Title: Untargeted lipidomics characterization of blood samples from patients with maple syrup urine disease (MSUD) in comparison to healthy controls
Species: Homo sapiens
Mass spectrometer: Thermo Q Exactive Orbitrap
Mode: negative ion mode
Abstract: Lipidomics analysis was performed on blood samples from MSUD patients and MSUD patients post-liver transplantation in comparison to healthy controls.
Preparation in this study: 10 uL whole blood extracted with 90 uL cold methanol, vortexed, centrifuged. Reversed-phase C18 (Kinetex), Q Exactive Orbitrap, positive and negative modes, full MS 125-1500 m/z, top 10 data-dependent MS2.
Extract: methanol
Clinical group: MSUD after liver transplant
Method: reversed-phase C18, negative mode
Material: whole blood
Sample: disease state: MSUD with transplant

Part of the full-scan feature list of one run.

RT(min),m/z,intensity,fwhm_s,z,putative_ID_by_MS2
0.18,611.1450,4.7e6,3,1,
0.18,305.0690,2.1e6,3,-,
0.18,338.9888,1.8e6,3,-,
0.20,313.0532,3.6e7,4,1,
0.20,306.0769,3.4e7,4,1,
0.20,329.0306,3.0e7,3,1,
0.20,347.0402,2.8e7,4,1,
0.20,348.0011,1.0e7,4,-,
0.20,195.0504,8.4e6,4,-,
0.20,346.0562,7.7e6,4,-,
0.20,351.0109,7.6e6,4,-,
0.20,164.0106,6.5e6,4,2,
0.20,335.0353,6.0e6,4,-,
0.20,146.0448,4.3e6,4,-,
0.20,133.0130,4.2e6,4,-,
0.20,343.9953,2.0e6,4,-,
0.20,369.9832,1.3e6,4,-,
0.20,177.0397,1.2e6,4,-,
0.20,354.0617,1.1e6,4,-,
0.20,649.0990,9.6e5,4,-,
0.20,633.1276,8.6e5,4,-,
0.20,259.0227,8.4e5,4,-,
0.20,272.0891,7.6e5,4,-,
0.20,352.9971,7.4e5,4,-,
0.20,368.9847,7.2e5,4,-,
0.20,229.0117,6.4e5,4,-,
0.20,348.9980,6.1e5,4,-,
0.20,426.0226,5.3e5,4,-,
0.20,284.0330,3.4e5,4,-,
0.22,167.0202,1.1e7,4,-,
0.22,129.0546,4.3e6,6,1,
0.22,366.9867,3.7e6,5,-,
0.22,179.0555,3.6e6,6,1,
0.22,156.0218,3.2e6,4,-,
0.22,145.0609,2.9e6,4,-,
0.22,328.0590,2.6e6,4,-,
0.22,218.1031,1.9e6,4,-,
0.22,128.0341,1.7e6,4,-,
0.22,168.9899,1.5e6,5,-,
0.22,187.0064,1.4e6,5,-,
0.22,384.9965,1.3e6,5,-,
0.22,369.0222,1.2e6,5,-,
0.22,135.0296,1.2e6,6,-,
0.22,180.0660,1.2e6,6,-,
0.22,385.9574,9.8e5,5,-,
0.22,138.0549,7.1e5,5,-,
0.22,165.0396,7.1e5,4,-,
0.22,420.9725,6.5e5,9,-,
0.22,448.9886,5.0e5,6,-,
0.22,217.0362,4.3e5,4,-,
0.22,130.0610,4.1e5,4,-,
0.22,433.0130,3.8e5,6,-,
0.22,131.0702,3.7e5,5,-,
0.22,203.0209,3.5e5,8,-,
0.22,149.0445,3.4e5,4,-,
0.24,171.0268,1.7e6,6,-,
0.24,188.0454,1.4e6,5,-,
0.24,154.0613,8.4e5,6,-,
0.24,264.9524,7.9e5,8,-,
0.24,161.0447,5.0e5,7,-,
0.24,200.0540,3.5e5,6,-,
0.24,229.0581,2.7e5,6,-,
0.24,143.0340,2.0e5,6,-,
0.24,360.9719,1.8e5,6,-,
0.26,156.9901,1.9e7,4,1,
0.26,130.0862,8.8e6,6,1,
0.26,212.0903,3.8e6,5,-,
0.26,228.0644,2.9e6,5,-,
0.26,164.0709,2.2e6,5,-,
0.26,132.9453,1.3e6,7,-,
0.26,239.0775,1.3e6,5,-,
0.26,312.9270,1.0e6,5,-,
0.26,203.0823,8.5e5,6,-,
0.26,187.0009,8.0e5,6,-,
0.26,198.0745,7.0e5,7,-,
0.26,246.0751,6.0e5,4,-,
0.26,314.9061,5.7e5,7,-,
0.26,408.0452,5.6e5,4,-,
0.26,211.0587,5.3e5,5,-,
0.26,214.0486,5.3e5,5,-,
0.26,134.9423,5.0e5,6,-,
0.26,194.9461,4.7e5,7,-,
0.26,214.9494,4.6e5,5,-,
0.26,262.0491,4.5e5,4,-,
0.26,314.9244,4.0e5,6,-,
0.26,228.0395,3.8e5,4,-,
0.26,337.0550,3.8e5,4,-,
0.26,223.0823,3.4e5,7,-,
0.26,310.0682,3.3e5,4,-,
0.26,376.9457,3.2e5,7,-,
0.26,490.0485,3.2e5,4,-,
0.26,464.9631,3.1e5,7,-,
0.26,396.9273,3.1e5,5,-,
0.26,482.9733,2.4e5,5,-,
0.26,216.0279,1.9e5,5,-,
0.26,584.8119,1.8e5,5,-,
0.28,141.0158,2.3e7,8,1,
0.28,418.9746,3.8e6,6,1,
0.28,320.9974,3.2e6,6,1,
0.28,223.0198,1.7e6,8,1,
0.28,410.9039,1.1e6,6,-,
0.28,500.9777,1.1e6,6,1,
0.28,403.0006,1.1e6,6,1,
0.28,508.8809,9.4e5,6,1,
0.28,328.9010,8.6e5,6,-,
0.28,606.8584,8.5e5,6,1,
0.28,305.0235,8.3e5,6,-,
0.28,426.8779,7.8e5,6,-,
0.28,590.8847,6.5e5,6,-,
0.28,492.9076,6.5e5,6,-,
0.28,412.9018,5.8e5,6,-,
0.28,524.8550,5.5e5,6,-,
0.28,688.8614,4.9e5,6,-,
0.28,330.8801,4.5e5,7,-,
0.28,424.0191,4.4e5,5,-,
0.28,330.8983,4.1e5,6,-,
0.28,786.8386,4.1e5,5,-,
0.28,412.8833,4.0e5,6,-,
0.28,526.8528,4.0e5,5,-,
0.28,506.0220,4.0e5,5,-,
0.28,886.8141,3.8e5,4,-,
0.28,428.8755,3.8e5,6,-,
0.28,706.8358,3.7e5,5,-,
0.28,592.8826,3.6e5,6,-,
0.28,804.8126,3.3e5,5,-,
0.28,494.9053,3.2e5,7,-,
0.28,690.8619,3.1e5,5,-,
0.28,582.9809,3.1e5,5,-,
0.28,574.9108,3.0e5,6,-,
0.28,672.8874,3.0e5,5,-,
0.28,902.7883,2.9e5,4,-,
0.28,788.8386,2.8e5,5,-,
0.28,884.8150,2.8e5,5,-,
0.28,680.9581,2.8e5,5,-,
0.28,900.7898,2.5e5,5,-,
0.28,868.8410,2.5e5,5,-,
0.28,770.8642,2.5e5,5,-,
0.28,428.8569,2.4e5,6,-,
0.28,485.0038,2.3e5,6,-,
0.28,313.1199,2.3e5,7,-,
0.28,870.8407,2.3e5,4,-,
0.28,396.9092,2.2e5,6,-,
0.28,728.7964,2.1e5,5,-,
0.28,387.0269,1.8e5,6,-,
0.28,810.8016,1.8e5,5,-,
0.28,982.7925,1.8e5,5,-,
0.28,582.8143,1.8e5,6,-,
0.28,722.8094,1.8e5,5,-,
0.30,434.9483,6.1e6,7,1,
0.30,336.9714,6.0e6,7,1,
0.30,352.9453,5.4e6,7,1,
0.30,450.9223,4.4e6,5,1,
0.30,238.9939,4.0e6,7,1,
0.30,532.9254,3.9e6,5,1,
0.30,516.9514,2.7e6,6,1,
0.30,254.9679,2.6e6,7,1,
0.30,630.9025,2.5e6,5,1,
0.30,548.8994,2.2e6,5,1,
0.30,614.9286,2.1e6,5,1,
0.30,712.9058,1.4e6,5,1,
0.30,728.8797,1.4e6,5,-,
0.30,646.8764,1.1e6,5,1,
0.30,598.9548,1.1e6,6,1,
0.30,392.9379,8.8e5,5,-,
0.30,696.9318,8.5e5,5,-,
0.30,490.9148,8.5e5,5,-,
0.30,810.8827,8.1e5,5,-,
0.30,826.8566,6.4e5,5,-,
0.30,408.9116,6.2e5,6,-,
0.30,654.8638,6.1e5,5,-,
0.30,730.8785,6.0e5,5,-,
0.30,670.8380,5.9e5,5,-,
0.30,474.9407,5.6e5,6,-,
0.30,752.8409,5.6e5,5,-,
0.30,744.8534,5.2e5,5,-,
0.30,572.8604,5.0e5,5,-,
0.30,704.8349,4.9e5,5,-,
0.30,768.8151,4.5e5,4,-,
0.30,294.9605,4.5e5,6,-,
0.30,908.8598,4.4e5,5,-,
0.30,794.9087,4.3e5,5,-,
0.30,376.9637,4.3e5,6,-,
0.30,506.8884,4.2e5,5,-,
0.30,622.8319,4.0e5,5,-,
0.30,828.8551,3.9e5,5,-,
0.30,310.9347,3.8e5,6,-,
0.30,802.8125,3.8e5,5,-,
0.30,850.8178,3.7e5,5,-,
0.30,736.8674,3.7e5,5,-,
0.30,572.9179,3.6e5,5,-,
0.30,638.8897,3.6e5,5,-,
0.30,588.8919,3.6e5,5,-,
0.30,556.8865,3.5e5,5,-,
0.30,892.8861,3.4e5,5,-,
0.30,812.8804,3.3e5,5,-,
0.30,624.8306,3.1e5,5,-,
0.30,686.8118,3.0e5,4,-,
0.30,142.9740,2.8e5,8,-,
0.30,754.8405,2.8e5,4,-,
0.30,866.7922,2.7e5,4,-,
0.30,698.9307,2.6e5,5,-,
0.30,588.8346,2.6e5,4,-,
0.30,574.8585,2.3e5,4,-,
0.30,278.9866,2.3e5,5,-,
0.30,646.7932,2.3e5,5,-,
0.30,656.8633,2.3e5,4,-,
0.30,510.8597,2.3e5,6,-,
0.30,458.9665,2.2e5,5,-,
0.30,778.9350,2.1e5,4,-,
0.30,720.8085,2.1e5,5,-,
0.30,376.9064,2.0e5,4,-,
0.30,826.7746,2.0e5,5,-,
0.30,420.9329,2.0e5,6,-,
0.30,156.9832,1.9e5,6,-,
0.30,227.1010,1.9e5,9,-,
0.30,158.9692,1.9e5,5,-,
0.30,392.8806,1.8e5,4,-,
0.30,322.9556,1.8e5,6,-,
0.30,770.8153,1.8e5,4,-,
0.32,227.1285,3.4e5,3,-,
0.32,243.0751,1.9e5,9,-,
0.35,145.0971,4.7e5,13,1,
0.35,144.0443,2.1e5,5,-,
0.38,367.1586,8.4e5,5,1,
0.42,369.1744,3.6e5,6,-,
0.42,178.0977,2.2e5,44,-,
0.53,157.1224,2.1e5,49,-,
0.57,201.0248,1.3e6,140,1,
0.58,192.0659,2.4e5,7,1,
1.01,130.0861,4.1e5,7,-,
1.01,223.0281,3.5e5,8,1,
1.01,239.0596,2.4e5,8,-,
1.12,235.9735,4.7e5,117,-,
1.25,130.0861,4.1e5,16,-,
1.37,234.9756,3.9e5,121,-,
1.46,265.1480,6.9e5,4,1,
1.47,445.2000,6.5e5,3,1,
1.47,376.2261,3.3e5,4,1,
1.51,297.1531,8.7e5,5,1,
1.52,473.2183,1.6e6,7,1,
1.52,130.0860,2.8e5,47,-,
1.62,199.1696,2.7e6,3,1,
1.67,295.2279,2.0e5,5,1,
1.67,297.2435,4.2e5,4,1,C18H33O3-
1.69,311.1688,3.7e6,6,1,
1.69,544.2682,4.2e5,3,1,
1.72,674.1835,1.5e6,13,1,
1.72,674.2192,4.4e5,11,-,
1.73,632.1731,8.4e5,11,1,
1.75,675.2225,2.1e5,10,-,
1.79,378.2416,4.1e6,4,1,
1.81,271.2280,2.1e5,4,1,
1.82,526.3151,4.9e5,3,1,
1.83,293.1794,4.1e5,3,1,
1.86,325.1844,5.4e6,5,1,C18H29O3S-
1.90,380.2573,1.7e6,4,1,
1.92,552.3310,2.7e5,3,1,
1.95,522.2838,2.4e5,5,1,
1.96,279.2329,2.3e6,4,1,
1.96,482.3488,8.3e5,3,1,
1.98,626.3466,2.5e5,3,1,
2.00,540.3308,2.1e5,3,1,
2.01,339.1998,5.1e6,4,1,
2.01,602.3466,7.9e5,3,1,
2.02,578.3464,4.1e6,3,1,
2.02,524.2781,8.4e5,3,1,
2.03,165.0398,2.6e5,4,1,
2.04,500.2784,2.0e6,3,1,
2.04,417.2106,2.1e5,5,1,
2.05,476.2782,9.9e5,3,1,
2.08,301.2172,1.3e6,3,1,
2.08,458.3488,6.7e5,3,1,
2.08,205.1591,2.2e5,4,1,
2.09,227.2012,5.1e6,3,1,
2.10,277.2171,3.8e6,4,1,
2.10,526.2937,4.0e5,5,1,LPE 22:5; C27H46NO7P [M-H]-
2.12,604.3621,3.4e5,3,1,
2.13,299.2591,2.1e5,4,1,
2.14,554.3461,2.5e7,3,1,
2.14,480.3092,1.3e6,3,1,
2.14,1049.6790,4.8e5,2,1,
2.14,540.3308,4.7e5,3,1,
2.14,636.3499,3.1e5,3,1,
2.15,281.2484,3.4e6,3,1,
2.15,484.3643,1.5e6,3,1,C27H50NO6-
2.15,424.3433,1.8e5,3,1,
2.16,524.2992,3.8e6,3,1,
2.16,599.3203,5.3e5,3,1,LPI 18:0; C27H53O12P [M-H]-
2.16,502.2941,2.7e5,5,1,
2.17,654.3626,2.8e5,3,1,
2.17,473.2825,2.3e5,3,1,
2.18,452.2783,5.4e6,3,1,LPE 16:0; C21H44NO7P [M-H]-
2.18,622.3361,2.3e5,3,1,
2.20,253.2171,3.2e6,4,1,
2.20,327.2329,2.7e6,3,1,
2.21,580.3620,3.2e6,3,1,
2.23,407.3167,3.6e5,3,1,
2.24,478.2939,3.9e6,3,1,LPE 18:1; C23H46NO7P [M-H]-
2.25,650.3677,2.5e5,3,1,
2.25,538.3513,2.2e5,2,1,
2.25,457.3171,2.2e5,4,1,
2.26,540.3671,6.2e5,3,1,
2.26,528.3094,4.4e5,4,1,LPE 22:4; C27H48NO7P [M-H]-
2.27,303.2328,1.4e7,3,1,
2.27,241.2170,1.4e6,5,1,
2.27,568.3618,4.3e5,3,1,
2.29,279.2327,6.1e7,3,1,
2.29,436.2831,3.2e6,3,1,
2.29,361.2360,8.2e5,3,1,
2.29,223.0278,5.3e5,4,-,
2.29,559.4729,4.4e5,3,1,C36H63O4-
2.29,239.0593,3.7e5,3,-,
2.29,209.4916,2.6e5,3,-,
2.29,609.5281,2.3e5,3,1,
2.29,489.2773,2.0e5,3,1,
2.29,438.3007,2.0e5,3,-,
2.30,566.3826,5.4e5,3,1,
2.33,341.2697,2.4e5,4,1,
2.34,329.2487,1.3e6,3,1,
2.34,462.2991,1.3e6,3,1,
2.34,267.2329,3.8e5,4,1,
2.36,486.3800,5.6e5,3,1,
2.37,561.3796,2.6e5,3,1,
2.40,582.3775,1.5e7,3,1,
2.40,305.2485,2.3e6,3,1,
2.40,508.3402,6.4e5,3,1,C25H51NO7P-
2.40,568.3619,2.8e5,3,1,
2.40,365.2185,1.9e5,15,1,
2.40,664.3808,1.9e5,3,1,
2.40,1105.7409,1.8e5,2,1,
2.40,778.5969,9.9e5,3,1,
2.40,305.1973,4.4e5,14,1,
2.40,561.4371,2.6e5,3,1,
2.41,255.2326,1.8e8,3,1,
2.41,511.4728,2.6e6,3,1,
2.41,337.2360,2.4e6,3,1,
2.41,533.4549,1.1e6,3,1,
2.41,585.5282,8.8e5,4,1,
2.41,270.1697,5.3e5,3,-,
2.41,271.2865,4.0e5,4,-,
2.41,323.2205,2.0e5,4,-,
2.41,353.2097,1.9e5,3,-,
2.41,315.2538,1.8e5,3,-,
2.43,874.5086,5.0e5,5,1,C44H77NO14P-
2.43,564.3445,3.5e5,2,1,
2.44,480.3094,5.4e6,2,1,
2.44,608.3935,2.5e5,2,1,
2.45,217.0026,3.9e5,135,-,
2.45,891.5317,2.3e5,2,1,
2.46,695.3119,7.0e6,3,1,
2.46,698.2866,3.4e5,3,1,
2.46,681.2964,2.8e5,3,1,
2.46,795.2737,2.6e5,3,1,
2.48,281.2483,7.1e7,3,1,
2.48,363.2517,9.7e5,3,1,
2.48,563.5043,6.5e5,2,1,C36H67O4-
2.48,611.5445,5.0e5,3,1,
2.48,917.5469,4.6e5,2,1,
2.48,205.6371,3.1e5,3,-,
2.48,585.4868,2.0e5,2,1,
2.48,130.0860,1.9e5,16,-,
2.49,331.2643,1.7e6,3,1,
2.49,858.5137,5.0e5,7,1,
2.50,465.3041,8.5e6,3,1,
2.50,389.2910,5.4e5,4,1,
2.50,568.3984,2.5e5,3,1,
2.51,239.0593,2.9e5,3,-,
2.53,464.3145,3.0e6,3,1,
2.53,605.4061,4.5e5,3,1,
2.55,269.2486,2.2e6,3,1,
2.55,307.2643,1.1e6,3,1,
2.56,479.3200,7.1e5,2,1,
2.57,369.3010,5.1e5,4,1,
2.58,595.4946,1.9e5,5,1,
2.61,295.2641,1.8e5,4,1,
2.62,610.4090,2.3e5,3,1,
2.63,493.3358,1.2e6,3,1,
2.65,842.5188,5.9e5,8,1,C44H77NO12P-
2.65,383.3167,4.1e5,5,1,
2.65,848.5658,1.8e6,4,1,
2.65,507.3509,3.0e5,3,1,
2.65,786.4929,1.9e5,13,-,
2.67,283.2640,1.3e8,3,1,
2.67,567.5355,2.5e6,3,1,
2.67,365.2671,2.0e6,3,1,
2.67,613.5595,1.8e6,3,1,
2.67,589.5176,8.2e5,3,1,
2.67,720.8970,7.3e5,3,2,
2.67,201.9279,5.8e5,3,-,
2.67,351.2514,2.1e5,3,1,
2.68,381.2408,2.3e5,3,1,
2.68,812.5084,2.2e5,14,1,
2.69,313.0785,2.3e5,3,1,
2.69,846.5503,2.1e5,6,1,
2.70,874.5814,2.6e5,6,1,
2.70,746.4983,2.0e5,5,1,
2.72,309.2799,1.4e6,3,1,
2.72,158.9744,1.0e6,38,-,
2.72,141.0156,8.1e5,20,-,
2.72,772.5134,2.4e5,6,1,
